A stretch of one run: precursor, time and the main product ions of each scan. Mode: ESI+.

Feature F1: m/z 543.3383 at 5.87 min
#m/z	Height (%)
104.9488	3.8
228.9594	5.0
232.1067	7.2
256.2387	1.9
279.1313	2.0
299.1741	1.9
321.1672	7.0
322.1690	4.4
351.1617	2.2
396.2460	2.5
407.2307	100.0
408.2323	22.9
409.2380	5.0
474.2747	2.4
476.2916	4.8
487.2745	3.9
541.3199	1.9
543.3381	52.9

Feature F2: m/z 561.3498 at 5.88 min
#m/z	Height (%)
128.9158	1.9
236.1031	1.8
361.1590	2.1
389.2281	4.4
390.2173	1.6
407.2300	1.1
408.2329	3.4
418.2111	1.6
476.2934	10.8
477.2977	5.4
478.2967	1.4
491.2987	1.7
505.2817	5.2
506.2907	2.5
519.2549	1.4
559.3774	1.2
559.5198	2.7
561.3500	100.0

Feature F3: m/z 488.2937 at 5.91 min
#m/z	Height (%)
104.9486	0.6
184.8588	0.6
264.1047	1.4
307.0910	0.6
376.1600	0.6
407.2303	24.0
408.2330	4.5
409.2351	0.6
432.2283	9.6
433.2304	2.5
434.2352	1.1
488.2935	100.0

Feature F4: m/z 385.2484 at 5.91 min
#m/z	Height (%)
79.0042	8.1
81.0206	5.2
95.0039	3.1
97.0201	8.7
107.0060	7.5
109.0224	79.9
110.0257	6.0
125.0187	10.9
135.0071	17.9
137.0217	3.7
153.0204	63.9
171.0347	12.0
181.0202	100.0
182.0216	11.8
184.8601	3.1
199.0293	3.2
255.0980	3.1
383.2733	2.9

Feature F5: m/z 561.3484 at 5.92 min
#m/z	Height (%)
175.0055	2.1
186.9675	2.4
228.9582	2.6
236.1042	2.8
389.2292	3.3
407.2323	5.4
408.2383	6.3
417.2215	1.6
420.2185	2.0
476.2971	6.6
477.2964	4.3
491.2979	2.4
505.2868	10.1
519.2531	2.2
558.3505	3.2
559.3741	2.3
559.5169	3.9
561.3492	100.0

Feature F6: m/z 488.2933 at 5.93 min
#m/z	Height (%)
186.9641	0.6
190.0935	0.8
264.1021	1.3
358.1488	0.6
376.1631	1.1
407.2310	5.5
408.2343	0.7
432.2275	8.8
433.2311	2.6
434.2407	0.8
488.2932	100.0

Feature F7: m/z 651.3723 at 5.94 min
#m/z	Height (%)
104.9479	1.4
128.9162	1.0
151.0389	0.9
186.9652	1.6
244.1067	1.0
267.0997	0.7
279.1372	1.8
280.1356	1.2
337.0926	2.0
407.2361	3.1
488.2931	13.9
489.2995	2.9
490.3035	1.0
595.3091	6.5
596.3146	1.8
648.3863	1.9
649.3571	1.2
651.3719	100.0

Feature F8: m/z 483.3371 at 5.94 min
#m/z	Height (%)
121.0259	7.5
133.0632	19.0
136.0382	16.0
160.0783	21.8
161.0622	7.2
163.0785	35.7
188.0777	29.0
190.0935	100.0
191.0971	15.1
192.1093	8.2
206.0915	7.6
218.0921	8.7
234.0875	19.3
236.1049	14.8
262.0865	71.7
263.0893	7.2
264.1024	32.3
432.2257	20.8

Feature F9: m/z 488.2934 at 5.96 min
#m/z	Height (%)
150.0549	1.3
163.0770	1.8
168.0721	1.1
184.8564	1.1
186.9671	1.4
190.0947	1.7
191.0962	1.4
192.1085	1.4
236.1057	1.9
264.1015	4.3
265.1059	1.4
376.1669	1.0
407.2315	15.0
408.2338	3.6
432.2285	8.9
433.2282	2.4
434.2447	2.7
488.2933	100.0

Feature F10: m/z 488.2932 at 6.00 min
#m/z	Height (%)
104.9495	2.6
184.8611	1.6
186.9661	1.5
190.0961	0.6
192.1080	1.0
236.1041	0.7
264.1024	1.5
325.1994	1.2
358.1458	0.6
363.1625	0.9
376.1603	0.6
407.2315	8.0
408.2305	0.8
432.2285	7.7
433.2323	2.6
434.2416	1.3
461.2831	0.6
488.2934	100.0

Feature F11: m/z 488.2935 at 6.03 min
#m/z	Height (%)
104.9489	9.8
160.9854	2.2
163.0764	3.4
172.9535	2.1
184.8576	3.3
186.9661	3.1
192.1140	4.1
236.1106	3.5
254.0812	2.5
264.1019	5.7
282.1194	2.5
305.1494	3.3
363.1640	4.3
407.2388	4.3
432.2283	8.8
434.2426	3.5
435.2418	2.3
488.2923	100.0

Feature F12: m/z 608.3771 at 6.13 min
#m/z	Height (%)
128.9137	1.4
184.8588	2.0
186.9632	1.3
228.9565	1.2
262.0835	1.4
268.9776	1.2
346.1862	1.8
346.7757	1.6
407.2319	10.2
436.2588	4.0
437.2676	1.6
465.2309	1.1
552.3088	5.8
553.3142	2.5
605.3733	1.1
605.4190	1.6
606.3564	3.4
608.3759	100.0

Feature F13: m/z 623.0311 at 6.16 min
#m/z	Height (%)
331.9414	6.2
351.9474	5.6
353.9394	4.8
373.9507	4.2
393.9590	18.9
395.9586	4.0
413.9657	13.7
415.9671	12.2
455.9827	15.8
457.9738	5.1
475.9872	13.5
477.9846	30.0
540.0030	89.3
541.0061	10.8
558.0131	27.5
620.3739	10.3
621.3624	30.4
623.0333	100.0

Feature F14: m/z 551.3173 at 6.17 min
#m/z	Height (%)
72.9962	9.2
223.0391	81.1
224.0414	8.4
225.0186	47.3
281.0306	9.8
284.9898	37.4
285.9936	8.4
297.0675	10.2
299.0446	73.4
300.0465	16.0
355.0568	97.6
356.0576	18.5
359.0172	11.5
371.0901	13.0
373.0685	6.7
495.2548	10.4
549.3451	8.7
551.3173	100.0

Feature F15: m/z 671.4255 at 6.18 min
#m/z	Height (%)
151.0371	0.9
219.0980	0.9
279.1386	6.0
298.1218	1.2
360.2021	26.3
361.2054	8.4
407.2310	32.3
408.2355	9.1
409.2361	1.8
449.2582	0.8
519.2562	1.0
535.3181	0.9
590.3665	1.2
604.3794	1.3
615.3594	4.3
616.3641	1.4
669.4097	5.6
671.4265	100.0

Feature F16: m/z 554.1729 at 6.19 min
#m/z	Height (%)
223.0388	94.9
224.0396	20.4
225.0181	58.0
226.0192	11.2
281.0343	11.6
284.9919	52.9
285.9918	11.2
299.0442	81.4
300.0438	20.7
301.0423	15.3
301.1927	17.4
355.0559	100.0
356.0580	30.2
357.0555	18.4
359.0194	10.4
371.0895	15.5
551.3170	52.9
552.3197	16.5

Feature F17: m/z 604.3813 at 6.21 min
#m/z	Height (%)
474.2352	0.7
492.2511	0.5
519.2563	0.8
521.3069	0.9
523.3195	0.6
546.3016	1.6
548.3167	7.3
549.3193	2.6
602.3654	14.9
604.3815	100.0

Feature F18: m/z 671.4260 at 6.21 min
#m/z	Height (%)
151.0376	2.0
219.0961	1.0
279.1382	2.0
298.1227	1.2
360.2018	43.4
361.2059	10.3
362.2066	1.6
407.2307	47.9
408.2333	10.4
409.2347	1.9
535.3218	1.0
590.3605	1.2
602.3639	1.1
604.3823	3.7
605.3845	1.5
615.3611	2.3
669.4149	1.6
671.4260	100.0

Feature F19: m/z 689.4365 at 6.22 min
#m/z	Height (%)
109.0583	2.7
137.0949	2.1
299.2404	1.8
517.3206	3.2
523.3182	2.0
537.4835	35.9
538.4908	8.9
545.4504	1.8
551.5023	21.7
552.5046	6.4
604.3811	42.7
605.3858	15.9
606.3877	3.0
633.3732	5.0
634.3781	2.0
662.4260	4.0
686.4463	4.1
689.4369	100.0

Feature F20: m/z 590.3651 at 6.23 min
#m/z	Height (%)
151.0380	14.0
153.0168	3.7
169.0531	4.2
184.8585	2.7
198.0598	4.1
266.1274	6.1
279.1381	100.0
280.1425	20.0
298.1207	11.5
310.2954	3.7
407.2308	26.4
408.2304	8.1
519.2604	6.2
523.3122	6.3
587.5460	7.9
588.3466	4.0
588.5563	2.7
590.3665	92.1

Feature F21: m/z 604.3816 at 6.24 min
#m/z	Height (%)
474.2403	0.8
492.2513	0.5
523.3203	0.5
546.3011	1.7
547.3061	0.6
548.3170	6.9
549.3207	2.4
602.3665	14.6
604.3819	100.0

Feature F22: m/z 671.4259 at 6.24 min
#m/z	Height (%)
151.0388	2.6
279.1405	2.1
298.1266	1.8
360.2018	66.8
361.2050	16.1
362.2116	1.3
376.1800	2.0
407.2308	68.9
408.2340	17.5
449.2599	2.9
450.2602	2.9
602.3649	2.9
604.3821	16.3
605.3854	5.2
606.3884	1.3
615.3603	2.3
669.4019	1.6
671.4256	100.0

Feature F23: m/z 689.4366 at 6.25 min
#m/z	Height (%)
123.0757	0.9
137.0949	0.8
299.2425	1.4
517.3238	3.0
518.3160	1.1
537.4862	15.2
538.4891	4.4
548.3184	1.1
551.5025	12.0
552.5015	3.8
604.3822	36.0
605.3851	14.2
606.3876	3.3
633.3714	5.0
634.3755	1.4
662.4252	0.9
686.4428	1.7
689.4373	100.0

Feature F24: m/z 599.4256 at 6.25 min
#m/z	Height (%)
169.0165	22.4
179.0033	13.7
230.0934	64.0
232.1092	80.4
233.1133	17.2
248.1074	17.7
258.0912	11.4
276.1044	81.2
277.1063	21.0
294.1167	39.4
302.0862	31.7
304.1020	38.4
322.1139	100.0
323.1173	20.6
378.1800	24.3
519.2584	15.6
546.3010	47.2
548.3172	41.7

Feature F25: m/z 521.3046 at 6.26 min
#m/z	Height (%)
151.0435	0.9
169.0543	0.9
184.8600	2.4
195.0363	2.8
213.0526	2.4
222.0259	0.9
241.0479	2.4
270.2919	0.7
409.1774	1.0
446.3894	0.7
447.2315	1.1
465.2397	10.5
466.2425	2.3
467.2538	2.6
518.3367	0.9
518.8375	0.9
519.2578	31.9
521.3049	100.0

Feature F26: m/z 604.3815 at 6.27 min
#m/z	Height (%)
428.2338	0.8
474.2395	0.9
490.2383	0.9
519.2567	1.1
521.3055	0.9
546.3014	7.4
547.3036	2.5
548.3165	6.7
549.3195	2.5
602.3658	63.4
604.3812	100.0

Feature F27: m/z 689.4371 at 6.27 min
#m/z	Height (%)
109.0589	0.8
236.1029	0.9
517.3215	2.3
518.3312	0.8
523.4719	1.1
537.4849	13.1
538.4893	2.8
546.2968	0.8
551.5012	16.1
552.5053	3.5
604.3809	11.6
605.3862	6.0
606.3853	1.0
633.3757	4.0
634.3740	1.5
686.4442	2.8
687.4548	1.1
689.4373	100.0

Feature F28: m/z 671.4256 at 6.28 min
#m/z	Height (%)
151.0370	2.5
360.2022	58.8
361.2076	12.5
375.1742	1.4
407.2299	64.7
408.2357	13.5
449.2618	2.2
450.2611	8.1
509.4567	1.4
519.2607	2.2
535.3184	2.7
602.3666	6.3
603.3615	2.0
604.3806	13.0
605.3805	2.5
615.3637	3.2
616.3688	1.9
671.4253	100.0

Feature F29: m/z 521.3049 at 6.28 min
#m/z	Height (%)
95.0396	1.1
121.0259	1.5
151.0388	1.2
167.0389	1.6
169.0487	1.0
184.8609	2.4
195.0362	1.0
223.0377	2.3
241.0459	1.7
409.1724	1.7
447.2340	1.1
465.2394	12.7
466.2466	4.5
467.2553	2.0
518.3470	1.4
519.2558	65.5
519.3976	1.3
521.3044	100.0

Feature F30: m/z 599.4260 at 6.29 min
#m/z	Height (%)
179.0022	17.1
230.0936	71.1
232.1099	45.4
274.0882	19.0
276.1041	71.0
277.1096	12.9
294.1148	26.2
302.0857	28.0
304.1021	24.3
322.1118	52.0
376.1670	17.0
378.1790	17.0
519.2575	40.7
528.2898	12.3
535.3253	14.4
546.3008	100.0
547.3014	15.6
548.3162	29.5

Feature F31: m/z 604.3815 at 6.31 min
#m/z	Height (%)
279.1355	0.6
474.2427	0.7
519.2576	1.5
521.3002	0.7
523.3209	0.5
535.3214	3.1
536.3250	1.1
546.3020	3.3
547.3005	0.7
548.3167	7.0
549.3197	2.3
602.3656	27.1
604.3816	100.0

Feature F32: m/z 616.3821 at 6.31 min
#m/z	Height (%)
290.1194	0.6
336.1220	0.6
479.2545	0.6
486.2385	1.0
504.2555	0.6
535.3214	16.6
536.3242	5.2
537.3296	0.8
560.3178	7.8
561.3203	2.6
562.3317	1.2
616.3822	100.0

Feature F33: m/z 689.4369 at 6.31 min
#m/z	Height (%)
95.0407	2.2
109.0581	2.8
120.9247	2.2
163.9756	2.7
268.2429	2.4
299.2438	2.2
517.3178	3.4
535.3249	3.1
536.3272	5.4
537.4839	29.1
538.4883	8.0
551.5001	43.0
552.5041	10.6
604.3829	30.4
605.3845	12.4
633.3745	4.2
686.4464	6.2
689.4368	100.0

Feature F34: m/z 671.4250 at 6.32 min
#m/z	Height (%)
348.1823	4.9
360.2033	61.5
361.2056	16.6
407.2307	79.1
408.2337	15.8
449.2562	4.1
450.2626	5.0
519.2626	4.0
535.3206	46.9
536.3211	13.1
602.3662	6.5
604.3774	26.3
605.3892	9.4
616.3817	14.4
617.3885	5.8
668.4084	4.4
669.4174	4.2
671.4257	100.0

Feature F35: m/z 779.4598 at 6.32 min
#m/z	Height (%)
104.9500	1.8
184.8585	1.7
186.9648	4.7
228.9565	1.8
246.0892	1.2
268.9754	1.8
302.0868	2.6
360.2029	3.7
366.1788	1.5
407.2322	5.1
535.3204	18.1
536.3231	5.6
537.3235	1.9
616.3810	25.8
617.3875	8.9
618.3907	2.7
723.4059	3.7
779.4590	100.0

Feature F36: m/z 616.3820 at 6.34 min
#m/z	Height (%)
479.2577	0.8
486.2423	0.9
535.3214	19.4
536.3238	5.6
537.3282	0.9
560.3173	7.5
561.3196	2.7
562.3295	1.4
616.3821	100.0

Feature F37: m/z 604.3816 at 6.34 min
#m/z	Height (%)
184.8596	3.3
279.1384	2.5
472.2199	1.5
479.2572	1.3
519.2550	6.2
520.2552	2.8
521.3058	1.5
528.2909	1.4
535.3220	45.4
536.3260	11.7
537.3271	2.2
538.3342	1.4
546.2996	10.4
547.3054	4.4
548.3138	4.7
549.3167	1.6
602.3665	100.0
604.3801	72.3

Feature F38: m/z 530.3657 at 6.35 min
#m/z	Height (%)
153.0199	9.8
161.0269	30.3
163.0422	40.2
179.0399	25.7
181.0195	84.2
181.0561	13.9
189.0253	12.5
191.0413	13.9
207.0382	58.2
209.0544	36.8
225.0519	41.2
235.0371	47.1
235.1080	8.2
253.0490	100.0
254.0522	14.5
263.1075	15.1
309.1177	16.9
479.2545	27.3

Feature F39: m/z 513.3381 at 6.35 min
#m/z	Height (%)
133.0260	9.4
135.0418	13.5
151.0401	10.4
161.0272	49.0
163.0419	46.3
179.0399	34.6
181.0193	100.0
181.0555	19.6
184.8612	9.8
189.0259	11.9
191.0407	15.6
207.0381	72.4
209.0542	31.8
225.0513	38.4
235.0364	52.1
236.0372	10.0
253.0488	43.8
263.1070	13.4

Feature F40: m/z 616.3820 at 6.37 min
#m/z	Height (%)
244.1125	0.7
246.1257	1.1
290.1215	1.0
308.1337	0.5
336.1302	0.8
479.2544	0.8
486.2401	1.3
504.2480	0.7
535.3210	18.1
536.3248	5.6
537.3304	0.7
560.3173	7.6
561.3210	3.0
562.3349	3.2
563.3334	1.0
616.3823	100.0

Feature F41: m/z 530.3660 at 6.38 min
#m/z	Height (%)
135.0424	13.1
153.0187	15.1
161.0271	32.8
163.0416	61.5
179.0401	18.1
181.0196	89.2
181.0547	22.5
191.0407	26.0
207.0384	82.7
209.0549	53.2
225.0507	45.4
235.0368	61.3
253.0490	100.0
254.0567	19.2
263.1081	16.6
291.1071	13.0
309.1176	16.0
479.2573	36.2

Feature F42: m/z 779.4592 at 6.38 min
#m/z	Height (%)
104.9494	0.8
184.8629	1.4
186.9639	1.2
242.8264	0.6
360.2066	1.2
366.1711	0.5
407.2341	1.4
535.3206	4.7
536.3237	2.0
616.3860	4.1
617.3795	1.5
618.4018	1.6
619.3966	0.7
723.3956	1.9
724.4078	0.9
776.4814	0.8
777.4384	0.6
779.4595	100.0

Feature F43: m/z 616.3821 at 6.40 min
#m/z	Height (%)
246.1280	0.6
504.2467	0.7
535.3209	17.4
536.3243	5.3
537.3264	1.0
540.0098	0.6
560.3179	7.1
561.3186	2.9
562.3318	1.6
563.3291	0.5
616.3822	100.0

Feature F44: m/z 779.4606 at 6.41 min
#m/z	Height (%)
184.8568	1.1
186.9663	1.7
268.9782	0.9
353.1661	0.6
407.2296	0.7
519.2426	0.7
523.4629	0.7
535.3220	6.9
536.3235	1.8
537.4916	0.8
616.3820	7.9
617.3832	2.1
618.3945	2.8
723.4000	4.9
724.4301	0.9
776.4624	1.2
777.4863	0.8
779.4596	100.0

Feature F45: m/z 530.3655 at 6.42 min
#m/z	Height (%)
153.0204	14.0
161.0272	40.3
163.0424	42.8
179.0390	24.6
181.0201	91.4
181.0541	17.0
182.0221	10.8
191.0422	16.8
207.0380	85.2
209.0546	46.0
225.0505	47.3
226.0552	9.6
235.0371	60.3
236.0396	16.0
253.0492	100.0
263.1091	17.1
309.1169	14.2
479.2551	46.4

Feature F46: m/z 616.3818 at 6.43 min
#m/z	Height (%)
184.8604	0.9
228.9582	0.9
246.1263	1.1
279.1372	1.5
336.1394	0.5
455.9810	0.6
479.2591	0.7
486.2473	0.9
504.2555	0.8
535.3205	26.1
536.3239	7.3
537.3284	1.3
539.9993	0.8
560.3173	9.3
561.3207	3.6
562.3352	3.8
563.3364	1.5
616.3819	100.0

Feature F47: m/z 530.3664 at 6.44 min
#m/z	Height (%)
104.9485	23.9
153.0225	17.7
161.0257	37.6
163.0402	41.0
181.0216	41.6
181.0593	25.0
184.8566	48.3
191.0424	22.7
207.0376	85.9
209.0530	47.8
225.0514	48.6
228.9586	16.2
235.0356	61.9
242.8315	19.2
253.0489	100.0
263.1073	15.9
349.7861	14.4
479.2528	14.8

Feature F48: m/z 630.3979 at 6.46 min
#m/z	Height (%)
104.9481	1.3
181.0492	1.0
184.8596	3.4
223.0413	1.3
225.0139	1.2
242.8259	1.2
266.8761	1.0
284.9920	1.4
300.0417	0.9
346.7697	1.6
355.0579	1.8
359.0144	1.0
364.7776	0.9
500.2610	1.1
574.3312	10.7
575.3383	3.8
576.3322	1.2
630.3974	100.0

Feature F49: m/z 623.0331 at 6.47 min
#m/z	Height (%)
184.8591	9.9
287.9273	3.6
289.9257	5.6
331.9363	7.9
393.9569	13.8
413.9670	11.6
415.9613	10.7
455.9817	11.7
457.9671	3.7
475.9870	21.7
477.9854	30.5
540.0028	74.5
540.9971	7.9
558.0145	25.7
559.0162	4.4
621.3984	4.6
623.0314	100.0

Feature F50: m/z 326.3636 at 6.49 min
#m/z	Height (%)
80.8979	1.3
104.9485	1.3
175.0045	0.8
182.8638	0.8
184.1744	2.8
184.8594	12.5
186.1920	23.4
187.1955	1.8
310.2909	0.8
326.3629	100.0

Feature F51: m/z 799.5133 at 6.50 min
#m/z	Height (%)
151.0376	0.9
259.9186	1.2
279.1376	9.4
280.1377	0.9
298.1178	1.1
360.2014	2.3
407.2294	12.6
408.2313	2.1
488.2923	10.8
489.2982	2.9
663.4068	10.9
664.4118	3.8
736.4894	4.5
737.4901	3.2
739.4596	1.3
743.4477	2.4
797.4980	5.7
799.5136	100.0

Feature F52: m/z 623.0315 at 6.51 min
#m/z	Height (%)
184.8593	6.0
289.9219	6.3
299.0473	8.0
331.9402	6.9
333.9367	5.4
351.9476	10.9
355.0587	12.9
393.9604	12.3
413.9673	15.3
415.9602	12.5
455.9785	18.9
457.9763	9.9
475.9887	20.4
477.9835	38.5
540.0019	100.0
541.0031	11.5
558.0154	28.0
623.0304	91.4

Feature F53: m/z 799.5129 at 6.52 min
#m/z	Height (%)
90.9926	1.3
151.0374	1.6
219.0967	1.1
279.1378	10.8
280.1448	1.5
360.1998	3.0
407.2312	18.5
408.2334	5.4
488.2921	13.8
489.2960	3.4
663.4096	12.1
664.4134	4.4
732.4721	1.5
736.4972	1.8
737.4932	1.4
743.4564	1.1
797.5000	2.5
799.5139	100.0

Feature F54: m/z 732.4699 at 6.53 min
#m/z	Height (%)
194.9743	5.4
279.1340	0.5
537.4802	1.3
649.3905	0.6
674.3895	1.7
676.4059	3.9
677.4081	1.6
730.4535	25.1
732.4698	100.0

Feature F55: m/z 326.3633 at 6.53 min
#m/z	Height (%)
104.9507	0.6
160.9843	0.7
182.8652	0.6
184.1765	2.2
184.8594	8.9
185.8567	0.8
186.1923	25.2
187.1971	2.8
326.3635	100.0

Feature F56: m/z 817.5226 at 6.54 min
#m/z	Height (%)
241.9049	0.8
259.9185	1.8
452.1128	0.9
519.2539	0.9
551.5009	1.7
732.4693	25.9
733.4696	12.5
734.4792	3.3
735.4755	1.0
736.4718	5.5
737.4872	2.8
738.4714	0.7
739.4473	1.5
761.4724	1.9
796.4317	1.1
814.5305	2.1
815.4988	1.0
817.5245	100.0

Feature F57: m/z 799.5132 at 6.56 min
#m/z	Height (%)
90.9925	1.0
151.0388	2.7
219.0990	1.3
279.1372	7.8
298.1227	1.0
360.2034	1.7
407.2309	31.3
408.2351	6.0
488.2936	22.5
489.2980	6.1
663.4103	11.3
664.4123	4.8
665.4182	1.1
732.4662	3.2
733.4719	1.7
736.4878	1.0
797.4950	1.0
799.5134	100.0

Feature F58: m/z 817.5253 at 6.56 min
#m/z	Height (%)
259.9129	0.6
645.4167	0.6
651.4161	0.8
730.4618	0.5
731.4537	0.5
732.4701	31.4
733.4717	14.9
734.4735	4.0
735.4741	0.6
736.4791	2.3
737.4785	1.3
743.4454	0.5
761.4575	2.1
762.4587	0.7
813.5287	0.5
814.5347	1.2
815.5347	1.0
817.5239	100.0

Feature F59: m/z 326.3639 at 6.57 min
#m/z	Height (%)
184.1747	2.8
184.8593	6.5
185.8598	0.6
186.1922	26.0
186.8598	0.6
187.1976	2.6
326.3635	100.0

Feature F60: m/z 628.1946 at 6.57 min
#m/z	Height (%)
72.9955	14.9
203.0434	12.1
223.0394	69.8
224.0392	15.9
225.0193	22.4
277.1265	24.1
284.9905	43.4
285.9879	15.2
297.0614	12.3
299.0445	64.3
300.0450	21.5
355.0576	100.0
356.0583	42.3
357.0568	19.7
359.0145	30.1
371.0887	21.3
429.0823	14.8
625.3726	31.5

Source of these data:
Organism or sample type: Pseudomonas fluorescens
MS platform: impact HD
Strain: DSM 106121
Medium: DSMZ medium 1
Extract: methanol
Setting: growth temperature 28 C
Data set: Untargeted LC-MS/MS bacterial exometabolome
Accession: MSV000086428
